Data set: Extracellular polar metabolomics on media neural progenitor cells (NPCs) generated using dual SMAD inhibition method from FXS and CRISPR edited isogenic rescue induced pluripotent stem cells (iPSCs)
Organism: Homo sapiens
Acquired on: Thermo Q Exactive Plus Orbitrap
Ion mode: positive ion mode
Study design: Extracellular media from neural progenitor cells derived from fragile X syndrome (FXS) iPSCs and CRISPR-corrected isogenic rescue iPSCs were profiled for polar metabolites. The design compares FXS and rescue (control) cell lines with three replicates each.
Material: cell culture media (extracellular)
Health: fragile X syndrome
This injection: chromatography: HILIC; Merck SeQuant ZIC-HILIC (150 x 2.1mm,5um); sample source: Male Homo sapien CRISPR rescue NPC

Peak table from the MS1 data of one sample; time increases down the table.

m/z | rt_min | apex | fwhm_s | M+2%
268.092 | 4.66 | 3.8e5 | 84 | -
283.122 | 4.66 | 3.1e5 | 93 | -
125.090 | 4.66 | 3.1e5 | 141 | -
258.169 | 4.66 | 1.9e5 | 13 | -
163.098 | 4.66 | 1.6e5 | 91 | -
212.139 | 4.66 | 1.4e5 | 50 | -
207.076 | 4.66 | 1.2e5 | 24 | -
164.082 | 4.66 | 9.4e4 | 17 | -
153.102 | 4.68 | 4.5e5 | 142 | -
111.055 | 4.68 | 4.2e5 | 134 | -
107.061 | 4.68 | 2.5e5 | 166 | -
136.067 | 4.68 | 1.9e5 | 17 | -
118.091 | 4.68 | 1.9e5 | 54 | -
152.082 | 4.68 | 1.8e5 | 56 | -
121.076 | 4.68 | 1.7e5 | 110 | -
152.022 | 4.68 | 1.4e5 | 10 | -
136.048 | 4.68 | 1.4e5 | 13 | -
146.137 | 4.68 | 1.2e5 | 60 | -
155.154 | 4.68 | 1.0e5 | 58 | -
154.072 | 4.68 | 9.4e4 | 28 | -
311.252 | 4.68 | 8.4e4 | 9 | -
186.123 | 4.70 | 3.9e5 | 161 | -
183.076 | 4.70 | 1.7e5 | 169 | -
204.113 | 4.70 | 9.5e4 | 13 | -
247.107 | 4.70 | 8.8e4 | 14 | -
119.049 | 4.70 | 7.2e4 | 9 | -
218.138 | 4.73 | 1.0e5 | 10 | -
245.149 | 4.75 | 1.1e5 | 28 | -
174.112 | 4.75 | 1.0e5 | 36 | -
252.144 | 4.75 | 1.0e5 | 37 | -
168.149 | 4.75 | 8.2e4 | 30 | -
182.081 | 4.77 | 4.1e5 | 70 | -
214.064 | 4.77 | 3.1e5 | 18 | -
166.077 | 4.77 | 3.0e5 | 14 | -
130.050 | 4.77 | 1.7e5 | 179 | -
144.138 | 4.77 | 1.6e5 | 16 | -
261.121 | 4.77 | 1.5e5 | 18 | -
397.110 | 4.77 | 1.5e5 | 14 | -
147.055 | 4.77 | 1.3e5 | 17 | -
368.424 | 4.77 | 1.1e5 | 27 | -
232.108 | 4.77 | 1.0e5 | 21 | -
134.071 | 4.77 | 8.6e4 | 21 | -
86.060 | 4.80 | 5.1e5 | 178 | -
251.054 | 4.80 | 2.1e5 | 40 | -
196.097 | 4.80 | 2.1e5 | 70 | -
120.091 | 4.80 | 1.7e5 | 36 | -
298.114 | 4.80 | 1.6e5 | 13 | -
127.050 | 4.80 | 1.4e5 | 117 | -
174.076 | 4.80 | 1.4e5 | 174 | -
176.118 | 4.80 | 1.3e5 | 51 | -
365.206 | 4.80 | 1.3e5 | 26 | -
228.134 | 4.80 | 1.2e5 | 34 | -
142.105 | 4.80 | 1.1e5 | 34 | -
161.107 | 4.80 | 1.1e5 | 18 | -
213.094 | 4.80 | 9.9e4 | 18 | -
200.058 | 4.80 | 9.0e4 | 14 | -
171.109 | 4.80 | 8.6e4 | 11 | -
244.063 | 4.82 | 2.4e5 | 18 | -
188.068 | 4.82 | 1.5e5 | 9 | -
313.175 | 4.82 | 1.0e5 | 48 | -
124.041 | 4.82 | 8.2e4 | 11 | -
121.078 | 4.85 | 4.3e5 | 10 | -
167.083 | 4.85 | 4.1e5 | 6 | -
207.113 | 4.85 | 3.4e5 | 26 | -
192.102 | 4.85 | 3.2e5 | 21 | -
117.102 | 4.85 | 3.0e5 | 53 | -
126.074 | 4.85 | 2.7e5 | 134 | -
518.213 | 4.85 | 2.6e5 | 9 | -
369.111 | 4.85 | 2.0e5 | 7 | -
93.070 | 4.85 | 1.8e5 | 10 | -
102.047 | 4.85 | 1.8e5 | 13 | -
121.065 | 4.85 | 1.8e5 | 13 | -
546.487 | 4.85 | 1.4e5 | 30 | -
182.165 | 4.85 | 1.2e5 | 14 | -
193.154 | 4.85 | 1.1e5 | 21 | -
280.121 | 4.85 | 1.1e5 | 11 | -
171.116 | 4.85 | 1.0e5 | 10 | -
105.070 | 4.87 | 4.2e5 | 14 | -
274.107 | 4.87 | 3.6e5 | 14 | -
232.040 | 4.87 | 2.8e5 | 88 | -
255.155 | 4.87 | 2.1e5 | 20 | -
148.075 | 4.87 | 1.9e5 | 16 | -
119.073 | 4.87 | 1.7e5 | 10 | -
156.113 | 4.87 | 1.6e5 | 83 | -
177.066 | 4.87 | 1.5e5 | 118 | -
333.168 | 4.87 | 1.5e5 | 20 | -
212.106 | 4.87 | 1.5e5 | 20 | -
165.066 | 4.87 | 1.3e5 | 33 | -
189.102 | 4.87 | 1.3e5 | 43 | -
238.107 | 4.87 | 1.3e5 | 41 | -
245.059 | 4.87 | 1.1e5 | 11 | -
141.121 | 4.87 | 1.1e5 | 83 | -
381.078 | 4.87 | 8.4e4 | 18 | -
137.071 | 4.89 | 3.9e5 | 11 | -
230.117 | 4.89 | 3.2e5 | 16 | -
150.074 | 4.89 | 2.4e5 | 37 | -
281.116 | 4.89 | 1.7e5 | 37 | -
175.119 | 4.89 | 1.6e5 | 21 | -
182.084 | 4.89 | 1.3e5 | 67 | -
198.080 | 4.92 | 4.2e5 | 98 | -
163.086 | 4.92 | 3.2e5 | 110 | -
182.129 | 4.92 | 2.5e5 | 57 | -
99.092 | 4.92 | 2.4e5 | 105 | -
268.132 | 4.92 | 1.8e5 | 14 | -
164.070 | 4.92 | 1.7e5 | 107 | -
137.082 | 4.92 | 1.5e5 | 159 | -
237.123 | 4.92 | 1.4e5 | 91 | -
207.076 | 4.92 | 1.2e5 | 24 | -
316.189 | 4.92 | 1.2e5 | 36 | -
180.087 | 4.92 | 1.2e5 | 24 | -
149.082 | 4.92 | 1.0e5 | 33 | -
167.081 | 4.94 | 4.9e5 | 139 | -
316.136 | 4.94 | 3.7e5 | 14 | -
206.081 | 4.94 | 2.4e5 | 90 | -
205.097 | 4.94 | 2.3e5 | 81 | -
178.086 | 4.94 | 2.1e5 | 31 | -
179.118 | 4.94 | 2.0e5 | 34 | -
185.128 | 4.94 | 1.9e5 | 60 | -
122.096 | 4.94 | 1.9e5 | 18 | -
136.067 | 4.94 | 1.8e5 | 26 | -
229.154 | 4.94 | 1.7e5 | 14 | -
235.107 | 4.94 | 1.6e5 | 71 | -
148.087 | 4.94 | 1.5e5 | 152 | -
163.098 | 4.94 | 1.4e5 | 27 | -
178.097 | 4.94 | 1.2e5 | 18 | -
145.062 | 4.94 | 9.8e4 | 121 | -
72.045 | 4.94 | 9.1e4 | 18 | -
204.102 | 4.94 | 7.5e4 | 7 | -
267.134 | 4.94 | 7.5e4 | 17 | -
140.070 | 4.96 | 4.0e5 | 16 | -
89.108 | 4.96 | 2.0e5 | 127 | -
167.093 | 4.96 | 1.7e5 | 24 | -
168.102 | 4.96 | 1.3e5 | 94 | -
228.101 | 4.96 | 1.2e5 | 11 | -
275.103 | 4.99 | 1.3e5 | 18 | -
152.082 | 4.99 | 1.2e5 | 26 | -
220.040 | 4.99 | 1.1e5 | 47 | -
189.113 | 4.99 | 8.5e4 | 20 | -
149.092 | 5.01 | 2.0e5 | 41 | -
136.068 | 5.01 | 1.8e5 | 10 | -
268.084 | 5.01 | 1.6e5 | 13 | -
239.101 | 5.01 | 1.3e5 | 9 | -
115.095 | 5.01 | 1.2e5 | 24 | -
206.128 | 5.01 | 1.0e5 | 18 | -
232.118 | 5.01 | 9.5e4 | 9 | -
155.081 | 5.03 | 4.2e5 | 165 | -
114.111 | 5.03 | 4.1e5 | 84 | -
190.097 | 5.03 | 1.8e5 | 158 | -
127.050 | 5.03 | 1.2e5 | 26 | -
172.144 | 5.03 | 1.1e5 | 21 | -
131.162 | 5.03 | 1.0e5 | 30 | -
275.159 | 5.03 | 9.9e4 | 30 | -
221.128 | 5.03 | 8.5e4 | 11 | -
253.122 | 5.06 | 5.3e5 | 18 | -
136.056 | 5.06 | 1.9e5 | 31 | -
118.082 | 5.06 | 1.9e5 | 30 | -
118.123 | 5.06 | 1.2e5 | 33 | -
128.953 | 5.06 | 1.2e5 | 11 | -
203.102 | 5.06 | 1.0e5 | 23 | -
88.112 | 5.08 | 4.1e5 | 51 | -
159.028 | 5.08 | 2.1e5 | 17 | -
428.275 | 5.08 | 1.4e5 | 50 | -
108.081 | 5.08 | 1.1e5 | 20 | -
87.056 | 5.08 | 9.4e4 | 27 | -
83.050 | 5.08 | 7.8e4 | 11 | -
358.227 | 5.11 | 2.2e5 | 38 | -
164.067 | 5.11 | 2.0e5 | 34 | -
139.106 | 5.11 | 1.6e5 | 80 | -
140.070 | 5.13 | 3.2e5 | 9 | -
241.118 | 5.13 | 2.0e5 | 175 | -
150.091 | 5.13 | 1.8e5 | 31 | -
117.139 | 5.13 | 1.4e5 | 9 | -
118.083 | 5.13 | 1.4e5 | 21 | -
416.373 | 5.13 | 1.2e5 | 17 | -
119.084 | 5.13 | 1.1e5 | 34 | -
148.116 | 5.13 | 1.0e5 | 20 | -
435.165 | 5.13 | 9.1e4 | 18 | -
128.090 | 5.13 | 8.5e4 | 17 | -
141.138 | 5.15 | 2.0e5 | 21 | -
146.137 | 5.15 | 1.1e5 | 26 | -
259.128 | 5.15 | 1.0e5 | 17 | -
195.113 | 5.18 | 4.2e5 | 77 | -
154.134 | 5.18 | 3.7e5 | 55 | -
96.081 | 5.18 | 3.0e5 | 68 | -
208.144 | 5.18 | 2.6e5 | 94 | -
91.055 | 5.18 | 2.4e5 | 16 | -
222.112 | 5.18 | 1.8e5 | 23 | -
233.092 | 5.18 | 1.3e5 | 97 | -
200.139 | 5.18 | 9.6e4 | 13 | -
206.092 | 5.18 | 8.0e4 | 23 | -
151.086 | 5.20 | 4.2e5 | 38 | -
137.071 | 5.20 | 3.6e5 | 14 | -
177.102 | 5.20 | 2.5e5 | 71 | -
176.066 | 5.20 | 2.2e5 | 9 | -
339.373 | 5.20 | 1.5e5 | 40 | -
275.067 | 5.20 | 1.3e5 | 10 | -
251.102 | 5.20 | 1.3e5 | 91 | -
182.092 | 5.20 | 1.3e5 | 26 | -
223.165 | 5.20 | 1.3e5 | 48 | -
169.133 | 5.20 | 7.9e4 | 16 | -
